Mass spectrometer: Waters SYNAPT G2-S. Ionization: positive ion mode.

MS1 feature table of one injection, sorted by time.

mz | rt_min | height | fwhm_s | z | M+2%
223.106 | 2.59 | 5.7e2 | 10 | - | -
264.052 | 2.59 | 5.4e2 | 18 | - | -
122.027 | 2.59 | 5.1e2 | 4 | - | -
259.094 | 2.59 | 5.0e2 | 8 | - | -
167.106 | 2.59 | 4.8e2 | 18 | - | -
219.137 | 2.59 | 4.6e2 | 33 | - | -
489.100 | 2.59 | 4.3e2 | 4 | - | -
218.100 | 2.59 | 3.9e2 | 12 | - | -
177.054 | 2.61 | 2.3e3 | 5 | - | -
239.138 | 2.61 | 1.8e3 | 6 | - | -
255.133 | 2.61 | 1.5e3 | 6 | - | -
233.127 | 2.61 | 1.4e3 | 9 | - | -
244.154 | 2.61 | 1.1e3 | 9 | - | -
130.050 | 2.61 | 1.1e3 | 21 | - | -
326.195 | 2.61 | 1.0e3 | 7 | - | -
133.101 | 2.61 | 9.9e2 | 11 | - | -
146.097 | 2.61 | 9.6e2 | 10 | - | -
232.117 | 2.61 | 9.6e2 | 14 | - | -
350.122 | 2.61 | 9.4e2 | 5 | - | -
118.065 | 2.61 | 8.3e2 | 21 | - | -
226.144 | 2.61 | 7.8e2 | 9 | - | -
324.227 | 2.61 | 7.5e2 | 8 | - | -
149.096 | 2.61 | 6.6e2 | 33 | - | -
191.081 | 2.61 | 6.6e2 | 8 | - | -
205.096 | 2.61 | 6.5e2 | 9 | - | -
204.086 | 2.61 | 6.5e2 | 8 | - | -
178.098 | 2.61 | 6.2e2 | 9 | - | -
294.178 | 2.61 | 6.0e2 | 4 | - | -
221.127 | 2.61 | 6.0e2 | 8 | - | -
256.097 | 2.61 | 6.0e2 | 11 | - | -
119.086 | 2.61 | 5.8e2 | 13 | - | -
296.159 | 2.61 | 5.7e2 | 5 | - | -
148.076 | 2.61 | 5.6e2 | 13 | - | -
147.117 | 2.61 | 5.3e2 | 29 | - | -
136.041 | 2.61 | 5.1e2 | 17 | - | -
160.097 | 2.61 | 5.1e2 | 16 | - | -
293.149 | 2.61 | 4.8e2 | 23 | - | -
153.091 | 2.61 | 4.4e2 | 8 | - | -
162.022 | 2.61 | 4.4e2 | 26 | - | -
144.065 | 2.61 | 4.4e2 | 21 | - | -
239.165 | 2.61 | 4.2e2 | 7 | - | -
250.144 | 2.61 | 4.1e2 | 7 | - | -
193.158 | 2.61 | 4.0e2 | 7 | - | -
172.097 | 2.63 | 1.6e3 | 16 | - | -
269.094 | 2.63 | 1.4e3 | 7 | - | -
310.164 | 2.63 | 1.4e3 | 27 | - | -
162.091 | 2.63 | 1.3e3 | 6 | - | -
209.128 | 2.63 | 1.1e3 | 5 | - | -
126.091 | 2.63 | 1.1e3 | 13 | - | -
161.107 | 2.63 | 9.9e2 | 9 | - | -
174.091 | 2.63 | 9.9e2 | 10 | - | -
158.096 | 2.63 | 7.9e2 | 9 | - | -
250.129 | 2.63 | 7.5e2 | 10 | - | -
163.123 | 2.63 | 7.3e2 | 9 | - | -
220.097 | 2.63 | 6.9e2 | 8 | - | -
190.107 | 2.63 | 6.5e2 | 8 | - | -
107.086 | 2.63 | 6.3e2 | 12 | - | -
130.086 | 2.63 | 6.0e2 | 23 | - | -
131.049 | 2.63 | 4.9e2 | 10 | - | -
163.112 | 2.63 | 4.7e2 | 33 | - | -
402.284 | 2.63 | 4.5e2 | 8 | - | -
486.500 | 2.63 | 4.4e2 | 8 | - | -
328.173 | 2.63 | 3.9e2 | 9 | - | -
249.121 | 2.63 | 3.8e2 | 7 | - | -
128.071 | 2.64 | 9.2e2 | 19 | - | -
217.097 | 2.64 | 8.9e2 | 14 | - | -
284.106 | 2.64 | 8.1e2 | 5 | - | -
164.107 | 2.64 | 7.1e2 | 8 | - | -
194.118 | 2.64 | 7.0e2 | 9 | - | -
178.086 | 2.64 | 6.8e2 | 32 | - | -
335.097 | 2.64 | 6.6e2 | 9 | - | -
176.107 | 2.64 | 6.3e2 | 9 | - | -
445.112 | 2.64 | 5.5e2 | 9 | - | -
194.081 | 2.64 | 5.4e2 | 29 | - | -
262.164 | 2.64 | 4.4e2 | 5 | - | -
297.164 | 2.64 | 4.4e2 | 7 | - | -
269.080 | 2.64 | 4.4e2 | 6 | - | -
241.152 | 2.64 | 4.2e2 | 12 | - | -
200.091 | 2.64 | 3.9e2 | 31 | - | -
236.055 | 2.66 | 1.6e3 | 14 | - | -
261.122 | 2.66 | 1.4e3 | 10 | - | -
122.060 | 2.66 | 1.2e3 | 10 | - | -
310.177 | 2.66 | 9.3e2 | 7 | - | -
368.170 | 2.66 | 8.2e2 | 8 | - | -
165.127 | 2.66 | 8.2e2 | 23 | - | -
396.236 | 2.66 | 6.2e2 | 9 | - | -
205.132 | 2.66 | 5.8e2 | 9 | - | -
190.143 | 2.66 | 5.6e2 | 20 | - | -
141.066 | 2.66 | 5.6e2 | 23 | - | -
151.076 | 2.66 | 5.3e2 | 19 | - | -
194.117 | 2.66 | 5.2e2 | 14 | - | -
173.106 | 2.66 | 5.2e2 | 6 | - | -
246.132 | 2.66 | 5.1e2 | 31 | - | -
400.266 | 2.66 | 4.9e2 | 11 | - | -
165.091 | 2.66 | 4.9e2 | 36 | - | -
174.102 | 2.66 | 4.8e2 | 13 | - | -
205.083 | 2.66 | 4.8e2 | 7 | - | -
269.008 | 2.66 | 4.7e2 | 10 | - | -
215.118 | 2.66 | 4.4e2 | 8 | - | -
123.056 | 2.66 | 4.0e2 | 17 | - | -
321.142 | 2.66 | 3.8e2 | 6 | - | -
126.055 | 2.68 | 2.3e3 | 14 | - | -
424.196 | 2.68 | 6.1e2 | 9 | - | -
254.138 | 2.68 | 5.6e2 | 28 | - | -
208.101 | 2.68 | 4.8e2 | 13 | - | -
171.076 | 2.68 | 4.8e2 | 10 | - | -
242.102 | 2.68 | 4.2e2 | 26 | - | -
305.148 | 2.68 | 4.2e2 | 13 | - | -
235.142 | 2.68 | 3.8e2 | 10 | - | -
324.154 | 2.69 | 1.4e3 | 7 | - | -
329.100 | 2.69 | 6.8e2 | 9 | - | -
760.216 | 2.69 | 4.8e2 | 10 | - | -
238.153 | 2.69 | 4.2e2 | 18 | - | -
231.112 | 2.69 | 4.0e2 | 16 | - | -
284.330 | 2.72 | 1.3e3 | 37 | - | -
220.062 | 2.72 | 8.9e2 | 20 | - | -
193.133 | 2.72 | 8.1e2 | 20 | - | -
224.090 | 2.72 | 7.6e2 | 14 | - | -
184.027 | 2.72 | 7.0e2 | 10 | - | -
242.139 | 2.72 | 5.8e2 | 8 | - | -
832.234 | 2.72 | 5.0e2 | 25 | - | -
214.107 | 2.72 | 4.8e2 | 25 | - | -
292.129 | 2.72 | 4.6e2 | 9 | - | -
486.501 | 2.72 | 4.4e2 | 41 | - | -
268.155 | 2.72 | 4.3e2 | 12 | - | -
218.090 | 2.72 | 4.2e2 | 14 | - | -
144.138 | 2.72 | 4.1e2 | 24 | - | -
308.103 | 2.74 | 1.5e3 | 8 | - | -
419.132 | 2.74 | 1.3e3 | 8 | - | -
133.065 | 2.74 | 1.0e3 | 12 | - | -
198.112 | 2.74 | 9.7e2 | 23 | - | -
331.132 | 2.74 | 9.2e2 | 12 | - | -
309.110 | 2.74 | 9.2e2 | 7 | - | -
267.100 | 2.74 | 9.0e2 | 8 | - | -
166.072 | 2.74 | 8.1e2 | 21 | - | -
153.056 | 2.74 | 7.3e2 | 14 | - | -
441.115 | 2.74 | 7.2e2 | 8 | - | -
210.112 | 2.74 | 7.2e2 | 32 | - | -
365.099 | 2.74 | 7.0e2 | 7 | - | -
250.127 | 2.74 | 6.6e2 | 10 | - | -
197.128 | 2.74 | 6.2e2 | 13 | - | -
202.107 | 2.74 | 5.8e2 | 15 | - | -
238.106 | 2.74 | 5.7e2 | 16 | - | -
128.050 | 2.74 | 5.0e2 | 16 | - | -
175.112 | 2.74 | 4.0e2 | 14 | - | -
147.063 | 2.74 | 3.8e2 | 19 | - | -
249.123 | 2.74 | 3.8e2 | 8 | - | -
339.121 | 2.74 | 3.8e2 | 9 | - | -
123.044 | 2.76 | 2.2e3 | 9 | - | -
182.117 | 2.76 | 1.9e3 | 19 | 1 | -
107.049 | 2.76 | 1.8e3 | 16 | - | -
274.107 | 2.76 | 1.1e3 | 12 | - | -
227.138 | 2.76 | 8.5e2 | 25 | - | -
212.091 | 2.76 | 7.7e2 | 11 | - | -
168.102 | 2.76 | 7.5e2 | 26 | - | -
208.097 | 2.76 | 6.7e2 | 26 | - | -
457.085 | 2.76 | 6.6e2 | 7 | - | -
758.217 | 2.76 | 6.5e2 | 57 | - | -
191.143 | 2.76 | 6.3e2 | 17 | - | -
183.113 | 2.76 | 5.9e2 | 22 | - | -
285.126 | 2.76 | 5.5e2 | 10 | - | -
471.086 | 2.76 | 4.7e2 | 5 | - | -
199.110 | 2.76 | 4.5e2 | 12 | - | -
124.040 | 2.76 | 4.4e2 | 18 | - | -
235.132 | 2.76 | 4.4e2 | 33 | - | -
275.091 | 2.76 | 4.1e2 | 16 | - | -
223.169 | 2.77 | 6.0e2 | 20 | - | -
218.093 | 2.77 | 5.0e2 | 16 | - | -
131.086 | 2.77 | 4.4e2 | 34 | - | -
287.160 | 2.77 | 4.1e2 | 17 | - | -
149.060 | 2.79 | 1.4e3 | 32 | - | -
154.086 | 2.79 | 1.1e3 | 22 | - | -
252.135 | 2.79 | 8.8e2 | 19 | - | -
253.154 | 2.79 | 6.3e2 | 21 | - | -
149.071 | 2.79 | 5.9e2 | 15 | - | -
283.125 | 2.79 | 5.7e2 | 16 | - | -
230.102 | 2.79 | 5.1e2 | 29 | - | -
108.047 | 2.79 | 4.8e2 | 7 | - | -
303.135 | 2.79 | 4.6e2 | 17 | - | -
226.179 | 2.79 | 4.3e2 | 25 | - | -
265.118 | 2.79 | 4.1e2 | 26 | - | -
203.141 | 2.79 | 3.9e2 | 8 | - | -
207.112 | 2.81 | 1.6e3 | 18 | 1 | -
181.097 | 2.81 | 1.2e3 | 16 | - | -
184.096 | 2.81 | 1.1e3 | 24 | - | -
258.114 | 2.81 | 9.0e2 | 10 | - | -
176.037 | 2.81 | 8.8e2 | 11 | - | -
283.165 | 2.81 | 8.5e2 | 29 | - | -
160.075 | 2.81 | 8.0e2 | 13 | - | -
136.076 | 2.81 | 5.9e2 | 30 | - | -
267.133 | 2.81 | 5.7e2 | 6 | - | -
686.198 | 2.81 | 5.6e2 | 19 | - | -
261.090 | 2.81 | 5.5e2 | 26 | - | -
311.160 | 2.81 | 5.2e2 | 16 | - | -
315.048 | 2.81 | 4.5e2 | 10 | - | -
338.169 | 2.83 | 7.4e2 | 7 | - | -
173.080 | 2.83 | 5.9e2 | 30 | - | -
190.087 | 2.83 | 4.9e2 | 23 | - | -
135.117 | 2.83 | 4.8e2 | 31 | - | -
330.226 | 2.83 | 4.4e2 | 16 | - | -
269.009 | 2.83 | 4.1e2 | 19 | - | -
174.077 | 2.83 | 3.8e2 | 8 | - | -
224.128 | 2.84 | 1.1e3 | 29 | - | -
285.121 | 2.84 | 8.8e2 | 19 | - | -
181.133 | 2.84 | 7.1e2 | 22 | - | -
150.055 | 2.84 | 5.7e2 | 22 | - | -
119.049 | 2.84 | 5.0e2 | 27 | - | -
185.129 | 2.84 | 4.6e2 | 22 | - | -
235.142 | 2.84 | 4.6e2 | 15 | - | -
330.188 | 2.84 | 4.2e2 | 8 | - | -
184.108 | 2.84 | 4.1e2 | 23 | - | -
296.160 | 2.86 | 9.0e2 | 11 | - | -
265.153 | 2.86 | 7.5e2 | 18 | - | -
242.138 | 2.86 | 7.1e2 | 27 | - | -
239.140 | 2.86 | 5.7e2 | 21 | - | -
135.030 | 2.86 | 5.5e2 | 18 | - | -
206.118 | 2.86 | 4.6e2 | 16 | - | -
342.187 | 2.86 | 4.1e2 | 18 | - | -
299.127 | 2.86 | 3.9e2 | 19 | - | -
508.179 | 2.86 | 3.8e2 | 6 | - | -
269.149 | 2.88 | 1.6e3 | 10 | - | -
154.072 | 2.88 | 9.7e2 | 18 | - | -
327.164 | 2.88 | 7.6e2 | 19 | - | -
244.116 | 2.88 | 6.8e2 | 22 | - | -
226.107 | 2.88 | 6.5e2 | 16 | - | -
302.195 | 2.88 | 6.3e2 | 40 | - | -
211.107 | 2.88 | 5.8e2 | 44 | - | -
373.239 | 2.88 | 5.5e2 | 32 | - | -
252.122 | 2.88 | 4.3e2 | 6 | - | -
833.237 | 2.88 | 4.1e2 | 56 | - | -
260.149 | 2.88 | 4.1e2 | 28 | - | -
268.117 | 2.89 | 2.1e3 | 19 | - | -
247.074 | 2.89 | 1.5e3 | 17 | - | -
154.122 | 2.89 | 1.4e3 | 18 | - | -
259.165 | 2.89 | 1.1e3 | 13 | - | -
240.122 | 2.89 | 8.4e2 | 12 | - | -
423.196 | 2.89 | 8.3e2 | 20 | - | -
684.200 | 2.89 | 8.1e2 | 82 | - | -
281.147 | 2.89 | 7.8e2 | 15 | - | -
223.133 | 2.89 | 7.5e2 | 11 | - | -
222.112 | 2.89 | 7.5e2 | 19 | - | -
313.116 | 2.89 | 6.8e2 | 4 | - | -
241.154 | 2.89 | 6.7e2 | 11 | - | -
304.165 | 2.89 | 5.7e2 | 22 | - | -
266.161 | 2.89 | 5.0e2 | 24 | - | -
311.170 | 2.89 | 4.2e2 | 26 | - | -
270.135 | 2.89 | 4.1e2 | 7 | - | -
201.124 | 2.89 | 3.8e2 | 10 | - | -
246.169 | 2.91 | 9.4e2 | 15 | - | -
182.081 | 2.91 | 7.3e2 | 28 | - | -
238.143 | 2.91 | 7.3e2 | 15 | - | -
329.153 | 2.91 | 7.2e2 | 18 | - | -
223.144 | 2.91 | 7.1e2 | 25 | - | -
514.532 | 2.91 | 6.8e2 | 44 | 1 | -
553.291 | 2.91 | 6.8e2 | 18 | - | -
189.125 | 2.91 | 6.8e2 | 10 | - | -
240.268 | 2.91 | 6.1e2 | 46 | - | -
225.159 | 2.91 | 5.8e2 | 15 | - | -
235.106 | 2.91 | 4.8e2 | 16 | - | -
297.181 | 2.91 | 4.3e2 | 28 | - | -
227.102 | 2.91 | 4.3e2 | 24 | - | -
469.073 | 2.91 | 4.2e2 | 8 | - | -
315.122 | 2.91 | 3.9e2 | 8 | - | -
250.142 | 2.91 | 3.9e2 | 19 | - | -
182.067 | 2.93 | 2.2e3 | 21 | - | -
361.364 | 2.93 | 1.6e3 | 47 | - | -
225.123 | 2.93 | 1.4e3 | 23 | - | -
282.144 | 2.93 | 8.4e2 | 21 | - | -
241.118 | 2.93 | 8.0e2 | 26 | - | -
328.210 | 2.93 | 5.7e2 | 20 | - | -
296.195 | 2.93 | 4.6e2 | 23 | - | -
216.122 | 2.93 | 4.0e2 | 32 | - | -
187.006 | 2.93 | 3.9e2 | 20 | - | -
256.154 | 2.95 | 2.1e3 | 8 | - | -
190.050 | 2.95 | 1.6e3 | 15 | - | -
284.973 | 2.95 | 8.3e2 | 14 | - | -
209.117 | 2.95 | 7.6e2 | 13 | - | -
183.076 | 2.95 | 5.7e2 | 24 | - | -
329.150 | 2.96 | 9.2e2 | 10 | - | -
233.091 | 2.96 | 6.2e2 | 14 | - | -
544.125 | 2.96 | 5.1e2 | 17 | - | -
685.202 | 2.96 | 5.1e2 | 41 | - | -
807.169 | 2.96 | 4.8e2 | 9 | - | -
287.162 | 2.96 | 4.6e2 | 12 | - | -
151.112 | 2.96 | 4.3e2 | 19 | - | -
152.107 | 2.99 | 7.9e2 | 22 | - | -
281.079 | 2.99 | 6.5e2 | 9 | - | -
117.073 | 2.99 | 5.2e2 | 25 | - | -
305.166 | 2.99 | 5.0e2 | 10 | - | -
451.035 | 2.99 | 4.4e2 | 16 | - | -
205.079 | 2.99 | 4.2e2 | 6 | - | -
302.151 | 2.99 | 3.9e2 | 9 | - | -
135.080 | 3.01 | 1.5e3 | 9 | - | -
189.052 | 3.01 | 8.2e2 | 29 | - | -
197.117 | 3.01 | 7.5e2 | 18 | - | -
191.107 | 3.01 | 7.1e2 | 12 | - | -
165.127 | 3.01 | 7.1e2 | 9 | - | -
319.175 | 3.01 | 5.8e2 | 12 | - | -
832.241 | 3.01 | 5.4e2 | 16 | - | -
264.053 | 3.01 | 5.2e2 | 13 | - | -
505.094 | 3.01 | 4.6e2 | 18 | - | -
249.121 | 3.01 | 4.5e2 | 17 | - | -
178.050 | 3.03 | 1.9e3 | 14 | - | -
201.065 | 3.03 | 1.9e3 | 15 | 1 | -
132.044 | 3.03 | 1.2e3 | 12 | - | -
199.063 | 3.03 | 8.9e2 | 21 | - | -
305.160 | 3.03 | 7.2e2 | 19 | - | -
382.148 | 3.03 | 6.5e2 | 34 | - | -
112.076 | 3.03 | 3.9e2 | 39 | - | -
294.143 | 3.03 | 3.8e2 | 15 | - | -
229.154 | 3.04 | 1.5e3 | 27 | 1 | -
266.149 | 3.04 | 1.5e3 | 16 | - | -
193.098 | 3.04 | 1.2e3 | 13 | - | -
151.039 | 3.04 | 8.9e2 | 14 | - | -
245.149 | 3.04 | 8.5e2 | 13 | - | -
187.108 | 3.04 | 7.6e2 | 11 | - | -
244.098 | 3.04 | 7.3e2 | 18 | - | -
292.164 | 3.04 | 6.5e2 | 5 | - | -
416.263 | 3.04 | 6.5e2 | 34 | - | -
181.051 | 3.04 | 5.3e2 | 20 | - | -
228.122 | 3.04 | 5.2e2 | 7 | - | -
297.154 | 3.04 | 4.8e2 | 21 | - | -
339.156 | 3.04 | 4.7e2 | 14 | - | -
155.082 | 3.04 | 4.0e2 | 38 | - | -
437.042 | 3.04 | 3.8e2 | 10 | - | -
194.103 | 3.06 | 1.4e3 | 16 | - | -
267.143 | 3.06 | 1.1e3 | 14 | - | -
283.110 | 3.06 | 1.0e3 | 32 | - | -
334.337 | 3.06 | 6.9e2 | 35 | - | -
529.041 | 3.06 | 4.5e2 | 7 | - | -
272.111 | 3.06 | 4.4e2 | 27 | - | -
287.090 | 3.06 | 4.4e2 | 12 | - | -
290.149 | 3.08 | 1.6e3 | 9 | - | -
162.055 | 3.08 | 1.4e3 | 17 | - | -
310.211 | 3.08 | 1.3e3 | 17 | - | -
146.117 | 3.08 | 1.2e3 | 10 | - | -
167.081 | 3.08 | 1.1e3 | 19 | - | -
326.145 | 3.08 | 5.7e2 | 8 | - | -
159.007 | 3.08 | 5.0e2 | 11 | - | -
128.107 | 3.08 | 4.4e2 | 31 | - | -
198.075 | 3.08 | 4.2e2 | 33 | - | -
176.071 | 3.08 | 4.1e2 | 17 | - | -
267.132 | 3.09 | 9.4e2 | 13 | - | -
251.044 | 3.09 | 5.5e2 | 11 | - | -
145.133 | 3.09 | 5.5e2 | 6 | - | -
286.079 | 3.09 | 5.4e2 | 28 | - | -
281.113 | 3.09 | 4.6e2 | 13 | - | -
195.112 | 3.11 | 9.5e2 | 29 | - | -
160.097 | 3.11 | 8.8e2 | 21 | - | -
213.087 | 3.11 | 8.7e2 | 16 | - | -
343.149 | 3.11 | 8.5e2 | 11 | 1 | -
158.452 | 3.11 | 6.1e2 | 10 | - | -
268.163 | 3.11 | 5.3e2 | 20 | - | -
507.110 | 3.11 | 4.8e2 | 11 | - | -
216.086 | 3.11 | 4.7e2 | 20 | - | -
169.133 | 3.13 | 7.5e2 | 19 | - | -
274.165 | 3.13 | 4.6e2 | 12 | - | -
245.112 | 3.13 | 4.5e2 | 7 | - | -
226.154 | 3.15 | 1.1e3 | 22 | - | -
179.045 | 3.15 | 7.4e2 | 14 | - | -
112.050 | 3.15 | 4.5e2 | 12 | - | -
178.167 | 3.15 | 3.8e2 | 5 | - | -
165.066 | 3.16 | 1.5e3 | 14 | - | -
302.148 | 3.16 | 1.1e3 | 11 | 1 | -
167.118 | 3.16 | 8.8e2 | 12 | - | -
458.470 | 3.16 | 7.2e2 | 32 | - | -
163.040 | 3.16 | 6.9e2 | 18 | - | -
411.196 | 3.16 | 5.7e2 | 12 | - | -
158.459 | 3.16 | 5.2e2 | 13 | - | -
158.392 | 3.16 | 4.5e2 | 12 | - | -
256.103 | 3.18 | 1.9e3 | 16 | - | -
191.045 | 3.18 | 1.8e3 | 12 | - | -
177.163 | 3.18 | 1.5e3 | 12 | - | -
285.123 | 3.18 | 1.0e3 | 12 | - | -
158.411 | 3.18 | 7.6e2 | 6 | - | -
223.099 | 3.18 | 4.4e2 | 11 | - | -
172.097 | 3.18 | 4.1e2 | 10 | - | -
343.043 | 3.20 | 1.1e3 | 13 | - | -
234.133 | 3.20 | 6.4e2 | 16 | - | -
251.042 | 3.20 | 5.6e2 | 5 | - | -
196.073 | 3.22 | 1.9e3 | 11 | 1 | -
144.081 | 3.22 | 1.8e3 | 9 | - | -
154.061 | 3.22 | 1.5e3 | 8 | - | -
267.058 | 3.22 | 9.8e2 | 16 | - | -
319.135 | 3.22 | 9.8e2 | 9 | - | -
137.060 | 3.22 | 9.5e2 | 14 | - | -
155.045 | 3.22 | 8.3e2 | 15 | - | -
167.070 | 3.22 | 8.1e2 | 9 | - | -
125.034 | 3.22 | 6.5e2 | 14 | - | -
363.160 | 3.22 | 5.8e2 | 11 | - | -
324.228 | 3.22 | 5.8e2 | 13 | - | -
423.160 | 3.22 | 4.8e2 | 9 | - | -
385.207 | 3.22 | 4.6e2 | 8 | - | -
114.066 | 3.22 | 4.5e2 | 8 | - | -
193.097 | 3.22 | 4.5e2 | 10 | - | -
204.085 | 3.22 | 4.5e2 | 7 | - | -
210.059 | 3.22 | 4.0e2 | 7 | - | -
145.083 | 3.22 | 3.8e2 | 8 | - | -
140.107 | 3.23 | 1.4e3 | 28 | - | -
138.055 | 3.23 | 1.3e3 | 9 | - | -
